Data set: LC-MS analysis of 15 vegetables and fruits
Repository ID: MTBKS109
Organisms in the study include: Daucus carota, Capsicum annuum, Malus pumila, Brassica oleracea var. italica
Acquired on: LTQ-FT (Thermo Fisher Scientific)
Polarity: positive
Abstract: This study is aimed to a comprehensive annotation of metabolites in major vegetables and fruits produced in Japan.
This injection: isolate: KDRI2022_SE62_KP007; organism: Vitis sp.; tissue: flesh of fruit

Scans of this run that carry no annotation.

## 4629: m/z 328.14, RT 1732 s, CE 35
310.15 100

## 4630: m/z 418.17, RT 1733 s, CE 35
147.99 7
238.04 100
286.10 10
400.11 11

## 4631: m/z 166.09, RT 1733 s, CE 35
119.91 100
148.97 4

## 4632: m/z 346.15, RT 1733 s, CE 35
119.93 11
165.97 100
328.03 32

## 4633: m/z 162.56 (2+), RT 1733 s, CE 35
84.92 7
88.86 7
106.97 32
114.88 18
116.89 47
120.99 10
126.92 6
134.98 17
144.98 100

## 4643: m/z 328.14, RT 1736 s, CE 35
310.11 100

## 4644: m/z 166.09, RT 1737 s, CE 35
119.90 100
148.91 5

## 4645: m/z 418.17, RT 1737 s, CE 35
147.90 6
238.03 100
286.00 11
400.14 13

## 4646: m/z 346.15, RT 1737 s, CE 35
119.94 17
165.98 100
184.15 4
256.19 4
272.21 6
309.98 5
328.14 33

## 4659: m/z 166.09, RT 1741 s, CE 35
119.92 100
148.93 5

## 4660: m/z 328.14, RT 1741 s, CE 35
310.12 100

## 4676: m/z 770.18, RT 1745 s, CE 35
566.20 34
641.19 100
695.26 13
752.29 9

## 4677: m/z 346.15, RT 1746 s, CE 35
119.93 9
165.99 100
199.97 5
202.06 4
236.11 4
272.15 4
298.30 5
310.29 4
327.11 4
328.16 51

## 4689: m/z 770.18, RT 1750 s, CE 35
566.15 38
641.17 100
695.23 16
752.15 9

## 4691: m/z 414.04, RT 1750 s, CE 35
249.07 5
293.99 16
324.07 100
396.11 13

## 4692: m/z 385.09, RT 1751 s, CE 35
258.94 12
264.99 7
276.92 46
294.94 85
306.91 8
325.00 75
336.94 5
349.07 40
366.93 100

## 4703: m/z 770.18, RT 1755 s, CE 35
554.17 5
566.13 30
641.20 100
695.24 13
752.28 8

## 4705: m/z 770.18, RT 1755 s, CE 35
566.15 27
567.15 9
641.18 100
642.21 23
695.18 14
696.24 4
752.21 7

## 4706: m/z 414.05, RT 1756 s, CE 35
166.11 6
249.14 10
293.96 13
324.05 100
395.26 6
396.12 11

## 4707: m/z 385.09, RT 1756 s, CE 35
165.89 5
259.01 16
265.00 7
277.00 46
295.02 81
306.88 7
324.94 62
337.00 7
349.01 41
366.95 100

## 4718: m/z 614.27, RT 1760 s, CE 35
205.97 17
241.16 12
272.19 12
293.64 16
305.29 15
307.19 20
308.48 14
313.35 17
323.48 15
353.47 30
355.16 15
448.98 25
476.05 23
519.52 15
560.25 22
567.75 12
570.75 25
596.36 100

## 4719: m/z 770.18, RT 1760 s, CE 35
554.18 4
566.12 29
567.14 8
641.21 100
642.18 26
695.17 14
696.28 4
752.23 8

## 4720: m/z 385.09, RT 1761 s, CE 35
166.03 5
259.05 11
264.92 5
276.99 48
294.93 84
306.98 8
325.02 65
336.90 5
349.04 42
367.07 100

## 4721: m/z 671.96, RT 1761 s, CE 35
239.19 28
241.41 24
289.08 24
491.09 38
506.23 22
507.05 65
508.99 53
511.36 21
540.25 75
541.90 37
543.23 17
567.22 100
621.79 20
625.52 41
627.19 46
653.37 53
654.14 38
663.68 19

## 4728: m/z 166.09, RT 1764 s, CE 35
119.95 100
148.95 5

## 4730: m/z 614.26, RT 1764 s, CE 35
217.11 15
283.17 18
307.50 32
308.76 44
310.19 30
318.89 15
369.39 15
396.49 28
399.34 22
449.21 48
473.21 22
475.98 25
476.59 17
485.39 30
569.18 44
582.05 23
596.29 100
600.65 27

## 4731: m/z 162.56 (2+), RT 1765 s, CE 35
68.80 18
81.91 6
84.94 6
88.70 8
94.86 8
106.94 21
117.04 55
118.96 11
120.98 33
126.81 13
132.89 11
133.59 5
134.89 77
144.95 100
145.95 22
153.59 14
176.05 5

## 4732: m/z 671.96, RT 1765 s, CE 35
306.95 19
307.92 15
325.69 15
328.36 25
346.81 21
387.50 37
388.96 19
435.23 13
487.80 42
506.12 100
507.15 52
525.32 17
538.12 16
542.68 19
589.99 17
626.60 22
638.48 43
654.48 19

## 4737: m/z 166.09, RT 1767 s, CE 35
119.90 100

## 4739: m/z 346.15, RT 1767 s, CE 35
119.92 11
165.97 100
328.12 9

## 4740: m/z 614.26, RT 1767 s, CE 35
204.72 38
287.06 59
288.04 24
307.18 37
317.39 40
371.35 25
408.10 58
415.06 27
417.73 30
452.36 70
485.16 59
523.71 26
524.64 66
533.38 35
566.37 32
577.21 35
596.19 100
597.14 38

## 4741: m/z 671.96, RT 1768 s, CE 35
308.04 41
326.83 30
328.03 21
487.55 29
490.06 87
506.17 100
506.79 21
507.59 23
509.12 61
510.37 28
534.99 23
582.20 25
592.84 30
626.19 22
653.54 59
654.63 60
662.15 22
662.76 70

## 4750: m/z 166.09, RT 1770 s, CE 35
119.88 100
148.91 5

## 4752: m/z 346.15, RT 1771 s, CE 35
120.00 9
165.97 100
327.61 4
328.27 20

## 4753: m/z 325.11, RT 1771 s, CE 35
162.95 4
163.81 6
233.06 5
235.97 7
247.99 4
254.05 7
259.83 9
268.14 23
269.13 100
270.26 31
272.06 18
289.84 66
308.07 26

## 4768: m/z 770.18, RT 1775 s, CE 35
554.17 5
566.19 30
567.14 7
641.21 100
642.18 23
695.17 16
696.16 4
752.21 8

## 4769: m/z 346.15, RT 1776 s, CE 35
119.98 10
166.05 100
207.19 5
298.16 6
328.14 57

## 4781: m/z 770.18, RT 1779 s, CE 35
554.23 5
566.15 34
641.18 100
695.23 16
752.19 8

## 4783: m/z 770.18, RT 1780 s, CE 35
566.17 12
567.14 28
568.12 23
641.33 30
642.23 100
643.22 58
696.20 15
697.18 12
753.15 10
754.20 7

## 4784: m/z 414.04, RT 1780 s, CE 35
294.01 17
324.02 100
395.43 8
396.08 8
404.81 5

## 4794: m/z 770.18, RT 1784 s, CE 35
554.25 5
566.12 34
641.26 100
695.22 19
752.23 9

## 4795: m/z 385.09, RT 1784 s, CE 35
245.12 4
252.03 76
253.17 19
259.03 17
265.08 8
276.92 56
294.91 96
306.96 9
325.02 85
337.08 4
349.00 44
366.96 100

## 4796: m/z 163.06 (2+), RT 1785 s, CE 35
84.88 7
89.01 7
106.98 27
114.90 14
116.92 48
120.88 4
126.92 13
134.90 30
144.93 100

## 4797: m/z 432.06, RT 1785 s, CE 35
194.95 100
281.95 27
414.16 12

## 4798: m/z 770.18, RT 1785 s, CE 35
308.09 9
566.17 10
567.15 28
568.13 30
641.18 26
642.21 100
643.21 77
696.15 22
697.21 21
753.30 13
754.27 5

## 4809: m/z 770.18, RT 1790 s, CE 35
308.13 9
566.15 44
641.24 100
695.22 21
752.15 16

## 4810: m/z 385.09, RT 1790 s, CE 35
245.13 4
252.09 100
253.10 27
259.06 17
264.96 6
276.96 37
294.94 73
307.05 8
324.98 66
337.06 6
349.12 34
366.42 10
367.04 80

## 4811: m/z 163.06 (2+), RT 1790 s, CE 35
84.86 5
88.93 6
106.81 26
114.91 12
116.93 51
120.99 8
126.93 9
134.82 31
144.97 100

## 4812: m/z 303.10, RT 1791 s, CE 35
140.99 5
184.93 14
202.99 100

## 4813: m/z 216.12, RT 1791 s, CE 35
126.04 29
198.04 100

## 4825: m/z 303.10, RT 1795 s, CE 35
140.97 5
185.07 13
202.95 100

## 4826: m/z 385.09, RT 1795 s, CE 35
252.03 98
253.08 26
259.06 15
264.95 10
276.94 51
294.94 91
306.97 9
324.96 79
336.97 6
349.09 39
367.04 100

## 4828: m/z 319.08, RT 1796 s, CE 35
157.14 17
174.37 11
175.14 13
179.10 13
198.87 18
218.92 100
228.15 21
255.06 10
258.02 16
273.16 24
274.08 14
282.08 20
283.84 12
291.12 18
297.05 18
300.22 93
301.13 84
312.64 33

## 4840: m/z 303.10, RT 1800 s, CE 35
141.00 6
185.03 14
202.97 100

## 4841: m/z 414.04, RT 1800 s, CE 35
294.07 19
324.07 100
395.35 6
396.06 10

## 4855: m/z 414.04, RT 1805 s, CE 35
294.00 20
324.08 100
396.00 16

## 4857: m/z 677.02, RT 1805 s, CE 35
309.34 55
319.20 39
396.87 38
409.15 27
455.32 27
469.04 27
487.31 33
497.18 100
507.26 62
514.04 21
515.09 34
539.04 34
547.32 86
548.20 22
587.16 27
596.43 40
641.33 51
659.31 72

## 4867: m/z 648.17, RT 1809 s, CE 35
357.09 7
486.11 100

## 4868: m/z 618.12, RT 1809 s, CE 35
236.09 4
264.04 64
322.17 5
339.08 7
386.17 18
393.06 21
468.20 13
471.14 6
489.18 100
543.23 31
600.07 13

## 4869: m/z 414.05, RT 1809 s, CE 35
293.99 20
324.02 100
395.30 6
396.06 11

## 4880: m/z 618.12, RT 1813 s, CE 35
207.06 5
235.96 6
264.01 74
297.11 4
322.09 5
339.06 8
386.07 20
393.09 24
422.87 4
468.10 17
471.07 5
489.09 100
543.17 36
600.19 7

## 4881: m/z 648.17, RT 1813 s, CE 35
264.02 5
357.12 6
486.09 100

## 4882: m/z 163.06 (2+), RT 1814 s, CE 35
84.82 6
106.93 14
114.94 8
116.96 65
126.87 9
134.88 26
144.98 100

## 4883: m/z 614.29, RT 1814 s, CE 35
308.32 17
309.12 11
369.96 15
385.16 9
415.60 17
416.37 17
443.18 76
474.31 29
525.26 13
532.69 22
541.87 25
554.54 31
567.45 54
568.19 12
578.23 21
590.61 29
596.20 100
597.37 13

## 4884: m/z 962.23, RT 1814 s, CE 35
702.37 15
799.77 69
833.84 100
880.69 98

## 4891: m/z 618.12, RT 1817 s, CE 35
236.02 6
263.98 66
297.13 5
322.04 5
339.06 6
386.07 17
393.14 21
468.15 15
471.05 5
489.10 100
543.20 37
600.07 10

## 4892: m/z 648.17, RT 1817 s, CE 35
264.00 4
357.10 8
486.09 100

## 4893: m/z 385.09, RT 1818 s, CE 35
258.93 17
264.96 11
276.92 49
294.92 100
307.04 13
325.01 82
336.90 7
349.01 39
366.94 96

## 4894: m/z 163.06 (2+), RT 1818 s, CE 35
84.92 7
88.88 5
96.88 7
106.85 23
114.83 12
116.88 38
126.99 12
134.90 21
144.98 100

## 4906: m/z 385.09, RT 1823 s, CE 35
259.00 14
264.99 10
277.00 41
294.99 86
307.00 13
325.00 92
336.84 7
348.97 36
366.98 100

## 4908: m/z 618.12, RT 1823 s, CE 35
207.05 6
264.04 75
265.10 50
323.01 5
339.14 6
340.05 10
386.04 12
387.12 19
393.04 15
394.16 26
468.23 10
469.24 17
472.21 7
489.18 65
490.22 100
543.12 8
544.20 47
601.19 13

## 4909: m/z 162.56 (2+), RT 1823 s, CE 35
84.90 7
88.87 4
96.87 7
106.87 13
114.90 11
116.97 33
126.87 9
134.93 21
144.90 100

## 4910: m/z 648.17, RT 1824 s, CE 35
264.05 6
357.04 9
358.05 8
486.16 72
487.13 100

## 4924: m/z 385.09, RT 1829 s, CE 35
258.93 16
265.00 9
276.90 46
295.02 91
307.10 8
318.91 4
325.09 100
336.99 5
349.01 37
366.99 100
